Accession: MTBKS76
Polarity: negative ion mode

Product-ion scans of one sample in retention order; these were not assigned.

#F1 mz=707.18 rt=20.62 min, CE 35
352.96 / 999

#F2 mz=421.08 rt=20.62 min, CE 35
375.05 / 999
376.07 / 82

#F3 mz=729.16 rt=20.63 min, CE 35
375.02 / 999
376.03 / 145
566.94 / 218
568.01 / 30

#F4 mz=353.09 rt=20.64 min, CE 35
179.02 / 33
190.99 / 999
191.99 / 74

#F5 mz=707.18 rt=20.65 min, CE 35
352.95 / 999
353.94 / 41

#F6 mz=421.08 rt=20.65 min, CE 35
375.01 / 999
375.99 / 96

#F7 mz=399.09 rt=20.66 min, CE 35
160.80 / 47
218.92 / 999
220.05 / 77
236.99 / 57
310.17 / 61
330.75 / 434
331.94 / 106
334.03 / 101
339.38 / 35
340.82 / 73
343.11 / 44
351.97 / 48
352.95 / 214
353.85 / 52
354.68 / 86
355.68 / 33
376.07 / 136
378.22 / 103
379.48 / 48
381.07 / 36
382.11 / 30

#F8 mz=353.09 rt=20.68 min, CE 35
178.93 / 37
190.98 / 999
192.06 / 85

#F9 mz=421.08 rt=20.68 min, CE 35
375.04 / 999
376.05 / 109

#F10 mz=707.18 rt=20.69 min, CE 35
352.93 / 999
353.95 / 100
659.87 / 34
660.70 / 33

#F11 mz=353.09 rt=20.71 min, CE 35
178.99 / 40
190.99 / 999
192.04 / 66

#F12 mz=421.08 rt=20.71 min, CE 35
375.02 / 999
376.00 / 126

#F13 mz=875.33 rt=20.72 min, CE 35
625.92 / 61
668.09 / 94
709.98 / 188
727.81 / 999
828.11 / 84
828.84 / 872

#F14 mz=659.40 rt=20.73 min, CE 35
599.28 / 999
600.35 / 365
611.87 / 51
612.95 / 94

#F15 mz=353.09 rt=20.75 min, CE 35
178.97 / 38
191.01 / 999
191.97 / 75

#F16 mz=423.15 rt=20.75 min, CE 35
156.91 / 86
173.09 / 606
174.14 / 55
175.03 / 100
231.09 / 36
247.03 / 716
248.10 / 95
249.12 / 360
267.00 / 432
267.99 / 37
286.96 / 128
354.97 / 482
356.00 / 70
361.06 / 427
362.22 / 99
363.19 / 84
375.15 / 123
376.06 / 999
377.03 / 237
377.93 / 63
379.12 / 68
387.18 / 191
387.97 / 40
404.99 / 962
406.17 / 219

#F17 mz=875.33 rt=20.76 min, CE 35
625.58 / 31
668.09 / 101
710.07 / 222
727.22 / 162
727.83 / 999
828.19 / 161
828.83 / 735

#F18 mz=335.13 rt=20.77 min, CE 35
172.96 / 999
173.99 / 43

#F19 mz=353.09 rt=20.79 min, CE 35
178.94 / 42
190.96 / 999
192.04 / 72

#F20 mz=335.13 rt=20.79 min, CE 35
172.99 / 999
174.02 / 50

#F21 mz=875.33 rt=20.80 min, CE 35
668.16 / 110
710.07 / 217
727.79 / 999
828.26 / 206
828.91 / 650

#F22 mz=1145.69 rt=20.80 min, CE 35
412.80 / 73
530.04 / 113
572.19 / 63
724.49 / 87
726.05 / 90
764.11 / 63
816.79 / 77
906.60 / 163
911.05 / 110
938.80 / 81
941.14 / 114
998.02 / 55
1006.76 / 67
1040.83 / 741
1041.45 / 979
1043.94 / 73
1053.30 / 114
1056.33 / 63
1079.01 / 126
1081.29 / 450
1098.05 / 171
1098.92 / 999
1100.30 / 145
1102.55 / 106
1111.45 / 102
1116.47 / 83
1125.94 / 194
1128.11 / 58

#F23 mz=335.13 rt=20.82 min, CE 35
173.01 / 999
174.00 / 45

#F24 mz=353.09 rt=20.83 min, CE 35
178.93 / 45
191.01 / 999
191.96 / 61

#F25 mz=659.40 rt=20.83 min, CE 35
599.33 / 999
600.28 / 349
611.95 / 34
612.86 / 40

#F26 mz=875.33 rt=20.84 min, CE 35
625.85 / 52
668.14 / 86
710.03 / 219
727.83 / 999
828.06 / 86
828.76 / 783

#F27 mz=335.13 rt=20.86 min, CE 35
172.98 / 999
174.02 / 59

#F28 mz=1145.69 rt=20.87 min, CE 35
382.48 / 71
768.48 / 49
777.94 / 56
817.68 / 49
877.23 / 32
896.26 / 32
931.33 / 88
973.34 / 34
1041.23 / 999
1081.10 / 251
1098.47 / 126
1099.10 / 85
1099.76 / 49
1101.60 / 68
1107.88 / 63
1110.20 / 53
1113.53 / 38
1118.40 / 34
1125.71 / 100

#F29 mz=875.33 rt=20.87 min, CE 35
625.99 / 45
668.19 / 72
710.05 / 208
727.82 / 999
827.48 / 33
828.73 / 833

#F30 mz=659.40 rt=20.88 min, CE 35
599.36 / 999
600.44 / 341
613.06 / 63

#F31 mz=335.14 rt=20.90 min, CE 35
172.98 / 999
174.09 / 54

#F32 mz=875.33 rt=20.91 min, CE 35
625.62 / 41
668.16 / 88
710.00 / 235
727.74 / 999
828.66 / 802

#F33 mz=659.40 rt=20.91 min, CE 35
599.37 / 999
600.34 / 297
611.84 / 31
612.85 / 41

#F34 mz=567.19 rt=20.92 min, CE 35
347.92 / 31
358.98 / 104
519.94 / 174
520.67 / 999
521.78 / 46

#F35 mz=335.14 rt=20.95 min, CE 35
172.98 / 999
174.03 / 47

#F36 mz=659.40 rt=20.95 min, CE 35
589.93 / 35
599.32 / 999
600.31 / 343
612.91 / 61

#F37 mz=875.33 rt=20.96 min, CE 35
625.97 / 41
668.18 / 80
709.97 / 241
727.82 / 999
828.16 / 116
828.76 / 667

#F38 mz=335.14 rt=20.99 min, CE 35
173.00 / 999
174.02 / 59
274.99 / 56

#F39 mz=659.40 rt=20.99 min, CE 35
589.87 / 34
599.34 / 999
600.36 / 324
613.00 / 49

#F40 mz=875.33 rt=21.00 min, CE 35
625.80 / 54
668.10 / 108
709.98 / 243
727.84 / 999
828.08 / 74
828.73 / 818

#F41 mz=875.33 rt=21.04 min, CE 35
625.79 / 34
668.02 / 115
709.98 / 228
727.81 / 999
828.00 / 112
828.76 / 787

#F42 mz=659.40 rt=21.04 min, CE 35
599.31 / 999
600.28 / 344
612.89 / 32

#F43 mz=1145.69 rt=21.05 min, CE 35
514.86 / 41
612.00 / 56
755.26 / 32
857.77 / 55
991.07 / 36
997.79 / 37
1038.78 / 44
1041.21 / 999
1052.15 / 31
1081.32 / 133
1083.98 / 53
1097.63 / 140
1098.96 / 446

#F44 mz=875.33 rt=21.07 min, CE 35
625.75 / 43
668.12 / 94
710.03 / 227
727.80 / 999
828.11 / 104
828.81 / 778

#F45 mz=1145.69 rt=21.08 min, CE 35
717.40 / 48
743.31 / 33
857.45 / 39
896.44 / 33
983.04 / 33
984.05 / 41
997.08 / 58
1008.72 / 49
1041.20 / 999
1076.65 / 41
1081.06 / 72
1081.92 / 107
1084.00 / 39
1094.17 / 105
1098.00 / 38
1098.93 / 327
1099.54 / 48
1101.39 / 76
1120.10 / 31
1125.20 / 31
1125.90 / 31

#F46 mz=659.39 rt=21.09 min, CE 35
599.23 / 999
600.26 / 342
612.93 / 49

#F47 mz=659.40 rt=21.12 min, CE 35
599.37 / 999
600.35 / 351
612.91 / 48

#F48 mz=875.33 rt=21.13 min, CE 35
625.68 / 40
668.10 / 97
710.11 / 201
727.79 / 999
828.19 / 136
828.81 / 747

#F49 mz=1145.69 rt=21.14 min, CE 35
530.19 / 61
613.37 / 65
631.56 / 74
669.96 / 44
857.63 / 168
911.52 / 44
954.74 / 126
966.71 / 78
991.37 / 62
993.53 / 47
1003.14 / 57
1020.14 / 57
1040.99 / 999
1041.82 / 242
1061.75 / 50
1081.23 / 256
1082.32 / 92
1084.18 / 91
1098.62 / 236
1099.55 / 111
1100.87 / 86
1113.42 / 41
1115.07 / 67
1125.17 / 78

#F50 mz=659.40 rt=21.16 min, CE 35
599.33 / 999
600.30 / 289

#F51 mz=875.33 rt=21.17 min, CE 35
625.83 / 49
668.17 / 105
710.13 / 222
727.81 / 999
828.04 / 114
828.74 / 755
